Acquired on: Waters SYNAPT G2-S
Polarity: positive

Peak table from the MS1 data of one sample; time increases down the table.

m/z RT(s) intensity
684.578 627 3.6e2
656.492 627 3.3e2
761.608 627 3.2e2
612.555 628 1.5e3
393.238 628 1.0e3
474.862 628 6.6e2
908.701 628 4.4e2
483.220 628 3.5e2
675.457 628 3.4e2
377.326 628 3.1e2
892.669 628 2.9e2
187.126 628 2.9e2
958.703 629 2.7e3
904.693 629 1.9e3
393.240 629 8.3e2
703.546 629 5.3e2
489.292 629 5.0e2
689.530 629 4.4e2
883.711 629 3.8e2
839.657 629 3.6e2
612.644 629 3.6e2
776.552 629 3.4e2
664.509 629 3.0e2
811.601 629 3.0e2
914.676 631 5.1e3
817.657 631 1.8e3
860.668 631 1.5e3
823.755 631 8.9e2
516.425 631 8.4e2
149.024 631 8.3e2
733.532 631 7.3e2
869.697 631 7.2e2
829.668 631 7.0e2
797.737 631 6.2e2
871.715 631 5.1e2
698.592 631 4.4e2
853.723 631 4.3e2
618.568 631 4.0e2
788.628 631 3.8e2
600.518 631 3.7e2
876.798 631 3.6e2
539.355 631 3.2e2
729.558 631 2.9e2
800.680 631 2.9e2
835.762 631 2.9e2
935.606 632 4.8e2
665.386 632 4.4e2
810.602 632 3.3e2
820.571 632 3.3e2
896.716 632 2.9e2
772.613 633 1.5e3
860.605 633 9.7e2
728.598 633 5.1e2
842.671 633 4.5e2
728.586 634 1.6e3
891.582 634 9.3e2
817.670 634 7.8e2
916.684 634 7.5e2
720.526 634 6.5e2
793.595 634 5.8e2
539.372 634 4.9e2
692.491 634 3.9e2
459.280 634 3.8e2
394.240 634 3.2e2
694.537 634 3.2e2
379.195 634 3.0e2
841.724 634 2.9e2
676.518 634 2.9e2
863.636 634 2.9e2
891.576 635 9.0e2
847.545 635 8.5e2
550.342 635 5.3e2
434.360 635 4.3e2
720.532 635 4.0e2
790.640 635 3.4e2
871.735 635 3.3e2
658.506 635 3.0e2
1034.807 635 2.8e2
684.563 636 1.3e3
884.544 636 5.9e2
385.273 636 5.6e2
621.362 636 5.5e2
874.778 636 4.8e2
780.703 636 3.5e2
773.599 636 3.5e2
683.512 636 3.1e2
638.573 636 3.0e2
640.535 637 1.5e3
867.689 637 4.1e2
832.584 637 3.6e2
731.522 637 3.4e2
797.746 637 2.8e2
847.555 638 1.0e3
920.728 638 4.8e2
705.516 638 3.6e2
614.490 638 3.2e2
831.577 639 4.1e2
765.573 639 3.8e2
415.221 639 3.7e2
847.566 640 5.8e2
818.673 640 4.7e2
489.292 640 3.8e2
419.256 640 3.6e2
811.765 640 3.4e2
199.182 640 2.8e2
635.488 641 2.5e3
803.524 641 1.6e3
471.287 641 9.2e2
803.533 641 9.2e2
495.354 641 7.8e2
831.669 641 6.4e2
761.502 641 5.2e2
626.972 641 5.1e2
365.138 641 4.0e2
177.113 641 3.0e2
787.556 642 1.0e3
743.525 642 9.9e2
621.449 642 9.7e2
864.586 642 6.4e2
914.681 642 5.6e2
768.707 642 4.3e2
675.515 642 4.1e2
601.523 642 4.0e2
526.430 642 3.5e2
689.496 642 3.0e2
455.347 643 7.3e2
745.540 643 4.7e2
722.551 643 4.0e2
856.722 643 3.6e2
721.540 643 3.5e2
819.670 643 3.4e2
377.326 643 3.2e2
759.500 644 2.3e3
473.307 644 5.9e2
831.693 644 4.6e2
884.756 644 3.5e2
668.617 644 3.4e2
816.640 644 3.3e2
733.538 644 3.0e2
715.474 645 2.1e3
699.501 645 1.4e3
700.571 645 7.3e2
921.737 645 6.2e2
717.478 645 5.2e2
622.451 645 4.8e2
898.770 645 4.7e2
928.689 645 4.7e2
731.581 645 3.4e2
337.105 645 3.2e2
867.677 645 3.0e2
659.478 645 2.9e2
831.681 647 1.3e3
455.312 647 1.2e3
824.768 647 8.9e2
544.457 647 8.6e2
836.768 647 8.4e2
782.720 647 8.2e2
489.285 647 7.7e2
566.389 647 7.4e2
326.378 647 6.9e2
857.691 647 6.9e2
682.517 647 6.8e2
790.639 647 6.0e2
672.535 647 5.9e2
895.705 647 5.6e2
605.474 647 5.3e2
900.802 647 5.2e2
769.707 647 4.7e2
920.699 647 4.4e2
874.785 647 4.4e2
795.727 647 4.3e2
481.472 647 4.2e2
787.676 647 4.0e2
600.520 647 3.9e2
849.770 647 3.9e2
280.097 647 3.6e2
841.720 647 2.8e2
732.573 647 2.8e2
150.113 647 2.8e2
857.703 648 7.5e2
551.502 648 5.9e2
523.472 648 5.7e2
842.671 648 5.2e2
844.695 648 4.5e2
677.524 648 4.5e2
656.489 648 3.8e2
905.684 648 3.7e2
388.393 648 3.3e2
686.549 648 2.9e2
468.390 648 2.9e2
903.730 648 2.8e2
694.545 649 5.6e3
655.475 649 1.7e3
227.201 649 1.7e3
677.437 649 1.5e3
671.449 649 1.4e3
716.479 649 1.1e3
829.673 649 7.1e2
811.755 649 5.8e2
845.689 649 5.7e2
